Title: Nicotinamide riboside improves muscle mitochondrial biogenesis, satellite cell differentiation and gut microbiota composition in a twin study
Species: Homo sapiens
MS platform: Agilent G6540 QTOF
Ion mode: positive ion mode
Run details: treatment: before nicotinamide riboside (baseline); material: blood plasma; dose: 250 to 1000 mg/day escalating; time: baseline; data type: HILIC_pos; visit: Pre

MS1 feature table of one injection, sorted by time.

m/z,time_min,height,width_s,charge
186.076,1.84,4.8e2,4,-
208.133,1.84,4.5e2,3,-
529.333,1.84,4.2e2,2,-
257.222,1.85,6.7e2,7,-
145.134,1.85,5.7e2,4,-
364.307,1.85,5.7e2,6,-
675.675,1.85,5.2e2,26,-
538.538,1.85,3.9e2,5,-
127.123,1.86,4.0e2,4,-
180.089,1.87,7.2e2,3,-
457.279,1.87,4.6e2,3,-
500.275,1.88,2.1e3,4,1
527.319,1.88,9.8e2,4,-
260.069,1.88,8.3e2,4,-
280.237,1.88,6.0e2,8,-
193.142,1.88,5.5e2,9,-
299.138,1.88,3.9e2,5,-
309.298,1.89,4.6e2,6,-
337.274,1.89,4.5e2,6,-
223.217,1.89,4.2e2,18,-
181.072,1.90,1.9e3,4,-
538.350,1.90,1.1e3,6,1
337.144,1.90,1.0e3,31,-
265.115,1.90,1.0e3,3,-
100.050,1.90,9.9e2,2,-
358.094,1.90,9.4e2,5,-
266.223,1.90,6.8e2,38,-
386.123,1.90,6.8e2,13,-
171.149,1.90,5.5e2,23,-
703.572,1.90,5.1e2,4,-
131.162,1.90,5.0e2,14,-
182.079,1.90,4.7e2,3,-
339.345,1.91,1.9e3,35,-
243.184,1.91,1.6e3,4,2
157.072,1.91,7.2e2,5,-
174.126,1.91,6.1e2,4,-
139.050,1.91,5.9e2,9,-
155.116,1.91,5.2e2,9,-
283.174,1.91,5.1e2,5,-
485.358,1.92,9.7e2,4,1
